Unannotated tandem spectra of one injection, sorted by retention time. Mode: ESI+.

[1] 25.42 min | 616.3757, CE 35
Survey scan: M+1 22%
371.2956 / 5.8;
456.4338 / 2.3;
484.3920 / 10.7;
502.5019 / 2.6;
599.4255 / 100.0

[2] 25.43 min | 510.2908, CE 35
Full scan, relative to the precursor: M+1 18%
173.0943 / 16.4;
182.0416 / 5.5;
185.1702 / 4.7;
201.0584 / 45.8;
212.1176 / 9.3;
230.2470 / 20.8;
267.2309 / 8.4;
281.1410 / 7.5;
285.2644 / 17.5;
293.3232 / 14.6;
311.2009 / 6.4;
329.3158 / 29.4;
364.1933 / 21.7;
382.0998 / 15.1;
448.3849 / 8.7;
474.2858 / 9.4;
492.2918 / 100.0;
493.3394 / 17.3

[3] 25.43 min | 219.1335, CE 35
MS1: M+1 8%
132.0621 / 38.7;
173.0657 / 74.9;
182.0337 / 4.7;
201.0168 / 100.0

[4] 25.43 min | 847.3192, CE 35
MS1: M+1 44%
473.4833 / 5.6;
602.2946 / 8.0;
621.4733 / 4.1;
700.5124 / 4.4;
731.5500 / 5.0;
749.4413 / 100.0;
829.3516 / 12.6

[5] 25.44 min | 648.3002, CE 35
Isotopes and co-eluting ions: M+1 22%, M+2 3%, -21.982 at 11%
398.3032 / 3.6;
413.3742 / 2.3;
431.3574 / 6.1;
449.2205 / 100.0;
481.3784 / 8.1;
499.2542 / 14.1;
612.3303 / 8.8;
630.2855 / 23.3;
631.3859 / 2.9

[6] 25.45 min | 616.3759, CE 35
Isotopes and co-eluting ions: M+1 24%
371.3176 / 6.1;
456.4575 / 2.9;
484.3650 / 12.5;
599.4229 / 100.0

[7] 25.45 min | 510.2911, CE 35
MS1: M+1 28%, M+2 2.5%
173.1253 / 17.5;
201.1382 / 40.0;
212.0896 / 4.3;
230.1911 / 7.2;
267.1607 / 6.9;
281.2322 / 6.6;
285.2502 / 13.6;
293.2368 / 6.7;
329.3086 / 19.2;
364.2097 / 14.2;
382.1989 / 19.5;
464.6764 / 3.2;
474.2818 / 4.3;
475.3887 / 4.5;
492.4306 / 100.0;
493.5235 / 11.3;
501.0646 / 3.8;
501.9673 / 5.9

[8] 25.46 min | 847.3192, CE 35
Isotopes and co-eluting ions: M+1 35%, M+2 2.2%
473.3214 / 4.7;
474.1635 / 2.1;
602.4003 / 6.2;
621.3904 / 5.8;
700.2451 / 3.8;
701.2431 / 2.2;
731.4771 / 6.1;
732.4124 / 2.4;
749.4572 / 100.0;
829.3850 / 8.7

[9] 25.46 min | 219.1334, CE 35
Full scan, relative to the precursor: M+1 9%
131.9864 / 41.7;
173.1450 / 84.9;
182.1051 / 4.2;
201.0252 / 100.0

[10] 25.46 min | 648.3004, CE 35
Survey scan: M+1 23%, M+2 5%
413.2488 / 2.0;
431.2369 / 6.3;
449.2508 / 100.0;
481.2173 / 7.8;
499.2602 / 14.3;
612.4417 / 8.7;
630.2758 / 20.7;
631.3604 / 2.4

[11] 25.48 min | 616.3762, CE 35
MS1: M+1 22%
371.2814 / 5.7;
456.4129 / 2.7;
484.3349 / 10.0;
599.4345 / 100.0

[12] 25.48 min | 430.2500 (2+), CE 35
244.0726 / 3.0;
324.8384 / 2.3;
338.8267 / 2.7;
347.3327 / 4.9;
356.0785 / 8.3;
365.1099 / 10.1;
373.7919 / 4.2;
407.5082 / 4.7;
412.6121 / 7.2;
413.4353 / 5.8;
421.7590 / 100.0;
422.4334 / 30.0;
485.5732 / 2.3;
582.3802 / 3.0;
602.5037 / 4.0;
711.4849 / 2.6;
731.5248 / 13.2;
732.5458 / 3.3

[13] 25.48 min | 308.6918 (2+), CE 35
133.0175 / 4.5;
187.0795 / 7.3;
215.0323 / 18.6;
216.1574 / 2.3;
251.9142 / 2.0;
291.1141 / 4.8;
299.9206 / 100.0;
300.7706 / 9.2;
371.3025 / 3.7;
402.3539 / 54.8;
403.4438 / 11.4;
484.3736 / 18.5;
485.4002 / 8.4;
486.4341 / 3.6;
503.3908 / 76.0;
504.4697 / 17.3;
513.3610 / 15.4;
514.5165 / 3.3

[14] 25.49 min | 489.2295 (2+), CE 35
228.3151 / 3.8;
231.0509 / 4.7;
244.1082 / 27.8;
246.1485 / 20.4;
358.1432 / 14.8;
359.2759 / 10.5;
422.3451 / 3.1;
439.6654 / 5.1;
443.3425 / 3.3;
444.1942 / 13.3;
471.3865 / 37.5;
472.2216 / 100.0;
480.0394 / 10.4;
747.3837 / 15.3;
748.5156 / 6.0;
829.5952 / 3.9;
830.2983 / 7.4;
831.3846 / 4.6

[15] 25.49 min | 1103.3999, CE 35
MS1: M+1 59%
403.2671 / 5.6;
515.4316 / 8.2;
601.9916 / 4.1;
731.3474 / 35.9;
828.8192 / 7.4;
841.9689 / 4.2;
842.6190 / 6.3;
859.3450 / 50.2;
939.8884 / 5.3;
940.6826 / 4.7;
957.1003 / 23.2;
957.7329 / 7.8;
970.4329 / 6.2;
987.3203 / 17.2;
988.3496 / 13.6;
1005.4808 / 100.0;
1085.2587 / 10.3;
1086.3505 / 15.3

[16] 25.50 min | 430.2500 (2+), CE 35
347.3499 / 5.1;
356.1270 / 5.2;
364.7444 / 2.2;
365.4398 / 4.0;
373.9558 / 4.5;
407.5766 / 4.5;
412.1474 / 2.0;
413.1042 / 8.5;
413.9134 / 2.6;
421.9451 / 100.0;
582.4970 / 2.4;
602.4753 / 2.5;
711.3773 / 2.6;
713.2438 / 2.0;
728.4492 / 2.0;
731.4179 / 11.7;
732.4280 / 3.5

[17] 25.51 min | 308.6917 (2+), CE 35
133.0036 / 4.1;
187.1074 / 6.1;
214.9695 / 14.4;
291.1775 / 6.8;
299.9378 / 100.0;
300.8481 / 10.9;
371.3106 / 2.4;
402.3159 / 46.2;
403.3944 / 9.5;
484.3983 / 15.2;
485.4537 / 4.9;
486.4560 / 3.0;
503.4082 / 64.8;
504.4745 / 17.7;
513.3535 / 14.3;
514.4261 / 3.7

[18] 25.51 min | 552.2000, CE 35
257.1695 / 8.7;
258.1173 / 16.3;
275.1273 / 21.6;
385.1351 / 6.4;
386.2074 / 15.6;
403.1722 / 21.4;
474.2952 / 22.9;
479.0875 / 9.5;
479.9747 / 7.5;
485.9625 / 9.5;
503.2734 / 100.0;
503.9042 / 9.7;
514.2346 / 9.6;
515.3832 / 16.0;
532.2193 / 29.8;
534.4525 / 28.8;
535.3143 / 15.8;
543.4012 / 39.6

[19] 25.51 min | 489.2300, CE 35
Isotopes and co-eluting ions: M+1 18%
225.9996 / 4.1;
228.1778 / 2.7;
229.1134 / 4.1;
244.0301 / 27.3;
246.1679 / 23.4;
341.1909 / 3.4;
358.0701 / 14.9;
359.1166 / 10.4;
375.2383 / 2.7;
431.0686 / 5.2;
440.3963 / 2.7;
443.4408 / 4.0;
444.2878 / 9.0;
454.2114 / 4.0;
455.1798 / 4.0;
471.3454 / 37.5;
472.2865 / 100.0;
479.7663 / 6.5

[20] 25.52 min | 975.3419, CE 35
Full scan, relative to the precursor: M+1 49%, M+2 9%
328.2142 / 4.2;
456.4041 / 6.9;
474.2455 / 6.4;
572.3542 / 5.6;
585.3851 / 4.4;
602.8668 / 10.0;
603.5375 / 10.2;
701.2130 / 24.9;
714.4562 / 5.0;
731.3085 / 41.9;
812.3326 / 5.4;
829.2480 / 30.4;
859.5489 / 11.8;
860.3613 / 10.0;
877.4666 / 100.0;
940.3763 / 6.3;
957.4976 / 19.2;
958.4392 / 18.9

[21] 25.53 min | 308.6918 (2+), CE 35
133.0132 / 2.8;
187.1572 / 6.8;
215.0410 / 21.4;
291.2770 / 6.0;
299.9464 / 100.0;
300.7762 / 10.4;
301.7548 / 2.3;
371.3471 / 2.7;
402.3521 / 58.1;
403.4590 / 11.6;
484.3460 / 22.7;
485.4283 / 6.8;
486.3835 / 4.6;
503.4079 / 71.3;
504.4359 / 18.1;
513.3774 / 11.7;
514.3581 / 3.8

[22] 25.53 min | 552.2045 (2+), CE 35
275.0994 / 22.7;
403.2653 / 22.2;
474.3638 / 27.0;
479.3405 / 20.5;
494.6249 / 55.5;
503.3948 / 96.3;
515.3155 / 14.5;
532.2459 / 26.9;
534.4438 / 31.3;
535.1990 / 15.7;
543.1173 / 16.5;
572.2817 / 38.5;
701.2825 / 71.8;
731.3474 / 41.6;
829.2342 / 76.0;
859.3987 / 36.8;
957.4200 / 100.0;
958.4713 / 15.2

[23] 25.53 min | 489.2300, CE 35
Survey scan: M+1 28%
226.0760 / 2.8;
229.1055 / 5.0;
244.1581 / 33.5;
246.0568 / 27.5;
341.1865 / 2.8;
358.1656 / 16.9;
359.1646 / 9.7;
375.2209 / 2.4;
430.6855 / 2.0;
440.0159 / 4.0;
443.4616 / 4.2;
444.2678 / 11.3;
454.3564 / 7.0;
455.3136 / 3.9;
471.4539 / 45.2;
472.2502 / 100.0;
480.2250 / 6.8

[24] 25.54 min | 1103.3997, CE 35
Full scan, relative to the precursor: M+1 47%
514.2526 / 4.4;
603.3593 / 4.5;
713.4539 / 4.1;
730.3905 / 4.7;
731.3846 / 19.9;
828.3943 / 5.1;
829.2958 / 14.8;
842.3318 / 12.1;
859.3706 / 45.6;
939.4225 / 3.8;
940.2914 / 4.7;
957.4602 / 25.5;
987.3673 / 11.9;
988.6112 / 11.3;
1005.5288 / 100.0;
1068.4181 / 6.0;
1085.4449 / 12.2;
1086.4086 / 14.3

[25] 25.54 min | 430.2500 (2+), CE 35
244.1671 / 2.4;
338.5832 / 2.3;
347.5236 / 4.8;
355.9956 / 5.7;
357.1165 / 2.0;
365.1067 / 5.2;
373.9110 / 4.8;
404.1712 / 2.7;
407.5480 / 3.2;
413.0545 / 6.4;
421.9266 / 100.0;
602.4812 / 2.3;
711.4830 / 2.8;
731.4397 / 12.9

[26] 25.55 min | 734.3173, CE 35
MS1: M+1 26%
260.1820 / 2.8;
346.1841 / 7.0;
358.1617 / 8.7;
412.1869 / 3.1;
439.2221 / 2.7;
441.1812 / 5.2;
457.1539 / 14.2;
475.3099 / 14.7;
504.2944 / 8.2;
534.2512 / 3.0;
542.2630 / 5.1;
552.2949 / 15.2;
560.3936 / 11.7;
570.1869 / 69.2;
588.2723 / 100.0;
698.3895 / 5.6;
716.2719 / 13.6;
717.4384 / 3.4

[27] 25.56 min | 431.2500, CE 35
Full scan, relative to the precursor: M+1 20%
199.1326 / 2.1;
217.1076 / 100.0;
244.0577 / 2.3;
356.1168 / 8.2;
356.9096 / 3.6;
364.7319 / 2.1;
373.9428 / 4.1;
387.3930 / 2.3;
399.0237 / 2.4;
413.3343 / 37.4;
422.0484 / 94.1;
422.9297 / 13.6

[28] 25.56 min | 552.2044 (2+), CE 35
257.1443 / 13.5;
258.1703 / 13.1;
275.1449 / 15.9;
386.4055 / 11.2;
403.2614 / 21.9;
474.1859 / 19.8;
494.9052 / 30.3;
503.2762 / 100.0;
532.2445 / 25.9;
534.5021 / 26.0;
535.2567 / 15.1;
543.4142 / 21.8;
572.1404 / 28.8;
701.2433 / 56.9;
731.4108 / 30.8;
829.2900 / 65.9;
859.4082 / 38.3;
957.3510 / 95.8

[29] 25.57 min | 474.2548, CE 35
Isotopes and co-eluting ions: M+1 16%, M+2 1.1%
211.1209 / 3.4;
228.9908 / 33.7;
230.1506 / 19.3;
246.0627 / 82.0;
247.1182 / 51.4;
297.2094 / 4.3;
324.0396 / 18.8;
325.0251 / 21.4;
342.1432 / 41.7;
343.1776 / 87.3;
411.0808 / 3.8;
418.5106 / 2.8;
439.2376 / 19.4;
440.2847 / 12.2;
456.1778 / 17.2;
457.2412 / 100.0;
458.3356 / 17.4;
466.2801 / 7.8

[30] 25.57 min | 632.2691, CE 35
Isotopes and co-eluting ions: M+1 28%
264.1333 / 8.8;
351.3929 / 3.1;
369.1310 / 24.7;
375.2643 / 2.9;
392.3891 / 8.4;
448.2266 / 3.1;
465.3334 / 27.1;
466.3892 / 18.4;
483.3593 / 36.4;
501.5104 / 7.3;
538.5754 / 5.6;
539.3930 / 7.3;
549.3946 / 2.8;
567.4300 / 3.7;
586.6315 / 2.6;
597.4220 / 14.5;
614.5491 / 36.3;
615.3574 / 100.0

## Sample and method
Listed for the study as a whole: food metagenome, blank sample
Mass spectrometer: LTQ-FT (Thermo Fisher Scientific)
Sample: organism: food metagenome; food: Cheeses (processed)
Dataset: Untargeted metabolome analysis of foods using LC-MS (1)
